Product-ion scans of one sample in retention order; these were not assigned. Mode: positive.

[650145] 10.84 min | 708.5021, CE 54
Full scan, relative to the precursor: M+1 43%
M/Z | 104.106 | 124.998 | 184.070 | 185.074 | 186.075 | 327.074 | 383.134 | 439.196 | 495.257
Abundance | 3 | 23 | 100 | 25 | 11 | 4 | 8 | 15 | 14

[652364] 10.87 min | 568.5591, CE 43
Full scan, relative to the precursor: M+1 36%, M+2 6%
M/Z | 102.089 | 104.106 | 109.098 | 111.113 | 114.092 | 119.082 | 124.998 | 133.099 | 135.113 | 165.123 | 184.066 | 197.136 | 282.274 | 283.258 | 283.275 | 284.108 | 284.256 | 284.289 | 285.292 | 302.300 | 309.319 | 310.306 | 311.293 | 312.321 | 330.330 | 338.331 | 568.554
Abundance | 17 | 14 | 7 | 3 | 4 | 5 | 3 | 4 | 4 | 3 | 5 | 5 | 23 | 43 | 35 | 3 | 4 | 92 | 11 | 10 | 5 | 28 | 100 | 36 | 5 | 3 | 9

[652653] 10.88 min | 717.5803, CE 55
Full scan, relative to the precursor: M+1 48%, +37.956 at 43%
M/Z | 104.105 | 109.098 | 121.098 | 124.997 | 184.070
Abundance | 6 | 9 | 3 | 21 | 100

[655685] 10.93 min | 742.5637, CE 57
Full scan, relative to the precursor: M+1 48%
M/Z | 105.068 | 117.069 | 119.083 | 121.097 | 123.113 | 124.118 | 124.997 | 184.070 | 264.264
Abundance | 7 | 5 | 7 | 4 | 5 | 3 | 22 | 100 | 4

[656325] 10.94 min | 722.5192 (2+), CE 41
M/Z | 109.099 | 184.043 | 184.070 | 185.074 | 380.310 | 439.196 | 495.259 | 496.259 | 551.318 | 552.322 | 607.378
Abundance | 5 | 3 | 100 | 13 | 3 | 19 | 47 | 8 | 27 | 4 | 8

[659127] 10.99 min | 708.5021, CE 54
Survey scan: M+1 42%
M/Z | 104.105 | 124.998 | 184.070 | 185.073 | 186.073 | 307.118 | 327.072 | 383.134 | 439.197 | 495.258 | 551.325
Abundance | 5 | 30 | 100 | 17 | 16 | 4 | 9 | 28 | 31 | 26 | 4

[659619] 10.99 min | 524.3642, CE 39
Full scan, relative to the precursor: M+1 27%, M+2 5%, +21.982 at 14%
M/Z | 104.105 | 105.107 | 124.997 | 166.060 | 184.070
Abundance | 77 | 4 | 20 | 4 | 100

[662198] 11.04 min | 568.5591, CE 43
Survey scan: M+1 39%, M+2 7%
M/Z | 102.089 | 104.109 | 106.110 | 114.036 | 143.081 | 144.131 | 167.075 | 184.067 | 256.260 | 282.273 | 283.265 | 284.265 | 284.291 | 285.297 | 302.301 | 310.323 | 311.290 | 312.292 | 312.321 | 330.341 | 568.560
Abundance | 24 | 3 | 4 | 3 | 11 | 5 | 5 | 3 | 17 | 19 | 28 | 8 | 100 | 4 | 6 | 12 | 76 | 6 | 26 | 5 | 4

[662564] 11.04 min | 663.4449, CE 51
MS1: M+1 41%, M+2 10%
M/Z | 119.093 | 151.111 | 162.947 | 184.075 | 251.045 | 307.101 | 327.074 | 343.188 | 383.135 | 383.175 | 409.405 | 437.180 | 439.195 | 440.200 | 441.004 | 495.149 | 495.259 | 495.785 | 496.273 | 551.331
Abundance | 20 | 7 | 11 | 4 | 7 | 19 | 54 | 6 | 100 | 8 | 11 | 11 | 90 | 5 | 5 | 6 | 89 | 4 | 4 | 6

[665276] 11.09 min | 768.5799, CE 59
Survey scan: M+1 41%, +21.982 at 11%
M/Z | 124.998 | 184.070 | 185.072
Abundance | 14 | 100 | 4

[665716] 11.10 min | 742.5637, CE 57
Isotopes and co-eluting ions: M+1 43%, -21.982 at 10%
M/Z | 109.087 | 124.997 | 166.057 | 184.070
Abundance | 4 | 14 | 3 | 100

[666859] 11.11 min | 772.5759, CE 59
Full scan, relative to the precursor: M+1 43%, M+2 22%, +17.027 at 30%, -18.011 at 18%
M/Z | 104.104 | 124.997 | 184.070 | 185.074
Abundance | 4 | 19 | 100 | 8

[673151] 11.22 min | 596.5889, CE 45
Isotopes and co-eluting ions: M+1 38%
M/Z | 101.058 | 102.089 | 103.092 | 104.104 | 185.126 | 283.260 | 284.293 | 294.010 | 310.304 | 311.290 | 312.293 | 312.321 | 313.326 | 323.160 | 330.330 | 339.319 | 340.350 | 358.359
Abundance | 4 | 39 | 7 | 24 | 11 | 73 | 11 | 12 | 11 | 92 | 10 | 100 | 15 | 4 | 16 | 8 | 30 | 4

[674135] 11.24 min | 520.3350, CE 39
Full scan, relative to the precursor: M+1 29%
M/Z | 104.105 | 105.108 | 109.100 | 124.997 | 163.009 | 166.059 | 184.070 | 185.073 | 337.265 | 459.238
Abundance | 66 | 7 | 6 | 22 | 4 | 9 | 100 | 6 | 4 | 4

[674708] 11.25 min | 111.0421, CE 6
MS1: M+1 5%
M/Z | 111.041 | 111.079
Abundance | 100 | 4

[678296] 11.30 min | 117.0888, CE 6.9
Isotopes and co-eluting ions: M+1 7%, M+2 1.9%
M/Z | 117.069 | 117.087
Abundance | 100 | 66

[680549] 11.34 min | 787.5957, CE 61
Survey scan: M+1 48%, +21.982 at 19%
M/Z | 124.998 | 184.071 | 185.073
Abundance | 15 | 100 | 3

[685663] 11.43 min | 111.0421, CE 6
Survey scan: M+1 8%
M/Z | 111.042 | 111.078 | 111.152
Abundance | 100 | 5 | 1

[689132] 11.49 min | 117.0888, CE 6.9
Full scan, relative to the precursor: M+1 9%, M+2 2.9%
M/Z | 116.106 | 117.065 | 117.087 | 117.114
Abundance | 24 | 36 | 100 | 8

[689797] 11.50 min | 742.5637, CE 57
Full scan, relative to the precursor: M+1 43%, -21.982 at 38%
M/Z | 124.996 | 184.070
Abundance | 17 | 100

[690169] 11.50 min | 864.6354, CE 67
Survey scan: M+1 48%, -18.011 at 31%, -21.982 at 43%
M/Z | 104.106 | 108.084 | 124.998 | 184.070 | 185.073 | 203.173 | 233.183 | 273.965
Abundance | 15 | 4 | 37 | 100 | 7 | 4 | 4 | 3

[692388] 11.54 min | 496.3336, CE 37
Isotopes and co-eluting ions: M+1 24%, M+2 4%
M/Z | 104.105 | 124.998 | 163.009 | 166.057 | 184.069 | 185.073 | 313.270
Abundance | 99 | 16 | 4 | 11 | 100 | 6 | 3

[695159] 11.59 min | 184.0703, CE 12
M/Z | 100.954 | 104.103 | 119.082 | 124.998 | 127.021 | 166.065 | 184.069
Abundance | 3 | 5 | 3 | 90 | 5 | 5 | 100

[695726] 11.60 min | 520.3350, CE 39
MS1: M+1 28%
M/Z | 104.105 | 105.108 | 124.997 | 146.978 | 184.070 | 262.251 | 264.270
Abundance | 81 | 7 | 14 | 6 | 100 | 4 | 5

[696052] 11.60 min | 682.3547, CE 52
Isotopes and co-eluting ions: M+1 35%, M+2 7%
M/Z | 123.113 | 124.073 | 124.995 | 131.083 | 132.085 | 133.097 | 135.077 | 137.089 | 141.066 | 147.114 | 149.133 | 157.097 | 163.012 | 165.024 | 175.145 | 189.156 | 229.183 | 238.164 | 239.041 | 244.168 | 284.260 | 337.017 | 340.349 | 393.084 | 413.047 | 449.138 | 469.106 | 525.179 | 581.225
Abundance | 8 | 12 | 19 | 6 | 19 | 24 | 8 | 12 | 27 | 100 | 9 | 17 | 33 | 25 | 10 | 14 | 14 | 18 | 5 | 11 | 19 | 65 | 7 | 62 | 13 | 15 | 23 | 12 | 23

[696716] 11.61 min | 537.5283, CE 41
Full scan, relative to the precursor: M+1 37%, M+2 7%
M/Z | 281.290 | 282.274 | 283.278
Abundance | 11 | 100 | 9

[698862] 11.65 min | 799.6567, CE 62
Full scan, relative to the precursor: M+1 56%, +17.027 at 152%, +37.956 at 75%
M/Z | 124.998 | 184.070 | 185.073
Abundance | 20 | 100 | 5

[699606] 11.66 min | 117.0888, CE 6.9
M/Z | 103.052 | 115.054
Abundance | 100 | 91

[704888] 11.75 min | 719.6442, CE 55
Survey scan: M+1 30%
M/Z | 124.118 | 124.995 | 137.128 | 147.111 | 161.124 | 184.071 | 214.109 | 348.193
Abundance | 17 | 16 | 13 | 4 | 12 | 100 | 19 | 10

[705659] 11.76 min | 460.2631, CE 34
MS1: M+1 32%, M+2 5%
M/Z | 101.058 | 107.084 | 119.083 | 120.087 | 129.052 | 135.077 | 136.082 | 149.094 | 199.106
Abundance | 5 | 7 | 100 | 5 | 7 | 34 | 3 | 3 | 4

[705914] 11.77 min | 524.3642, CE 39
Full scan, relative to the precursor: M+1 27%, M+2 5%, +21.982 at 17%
M/Z | 104.105 | 107.082 | 124.997 | 163.012 | 166.059 | 184.070 | 185.073
Abundance | 65 | 4 | 12 | 4 | 6 | 100 | 3

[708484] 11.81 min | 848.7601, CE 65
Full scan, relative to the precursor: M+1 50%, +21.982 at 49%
M/Z | 105.067 | 107.083 | 109.097 | 111.113 | 119.083 | 121.081 | 121.098 | 123.114 | 124.998 | 131.079 | 135.112 | 137.128 | 149.129 | 163.146 | 184.070 | 193.187 | 280.256 | 313.269
Abundance | 20 | 79 | 100 | 23 | 35 | 12 | 50 | 46 | 34 | 19 | 10 | 16 | 4 | 17 | 45 | 13 | 6 | 7

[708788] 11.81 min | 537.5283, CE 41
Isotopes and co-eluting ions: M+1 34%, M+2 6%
M/Z | 281.292 | 282.274 | 283.277
Abundance | 8 | 100 | 13

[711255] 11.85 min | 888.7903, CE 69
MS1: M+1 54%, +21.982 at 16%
M/Z | 107.083 | 109.098 | 121.093 | 123.113 | 135.125 | 146.985 | 163.013 | 264.265
Abundance | 18 | 100 | 62 | 17 | 24 | 5 | 21 | 71

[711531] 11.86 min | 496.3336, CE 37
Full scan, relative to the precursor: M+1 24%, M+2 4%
M/Z | 104.105 | 124.997 | 166.059 | 184.069 | 185.073 | 313.264 | 314.269
Abundance | 100 | 28 | 9 | 78 | 7 | 3 | 3

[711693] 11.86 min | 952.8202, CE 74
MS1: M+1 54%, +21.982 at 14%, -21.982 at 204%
M/Z | 109.063 | 109.098 | 118.069 | 129.065 | 131.082 | 143.080 | 171.124 | 172.117 | 269.184 | 277.961 | 354.204 | 611.582 | 612.599 | 875.920
Abundance | 22 | 71 | 17 | 100 | 95 | 36 | 14 | 31 | 17 | 28 | 25 | 50 | 13 | 92

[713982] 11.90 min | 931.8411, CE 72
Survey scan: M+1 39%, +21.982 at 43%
M/Z | 105.068 | 107.083 | 115.050 | 119.082 | 121.097 | 135.113 | 173.129 | 184.070 | 211.142 | 222.131 | 264.259 | 311.294
Abundance | 100 | 81 | 54 | 13 | 26 | 73 | 20 | 18 | 16 | 34 | 19 | 7

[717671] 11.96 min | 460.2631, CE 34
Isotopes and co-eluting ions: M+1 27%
M/Z | 105.067 | 107.084 | 108.087 | 119.083 | 120.088 | 129.053 | 130.056 | 131.083 | 133.063 | 135.078
Abundance | 3 | 23 | 6 | 100 | 6 | 4 | 4 | 4 | 5 | 18

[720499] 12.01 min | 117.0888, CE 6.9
M/Z | 117.068
Abundance | 100

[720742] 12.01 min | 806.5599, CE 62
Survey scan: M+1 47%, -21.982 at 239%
M/Z | 109.100 | 119.082 | 123.076 | 123.114 | 124.996 | 137.128 | 146.979 | 184.070 | 185.075 | 186.070 | 263.218 | 274.213 | 385.269
Abundance | 9 | 7 | 6 | 4 | 30 | 6 | 24 | 100 | 8 | 4 | 3 | 3 | 3

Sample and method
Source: Homo sapiens
Acquired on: Agilent 6550 QTOF
Method: RPLC positive mode
Clinical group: unexplained infertility
Material: follicular fluid
Sample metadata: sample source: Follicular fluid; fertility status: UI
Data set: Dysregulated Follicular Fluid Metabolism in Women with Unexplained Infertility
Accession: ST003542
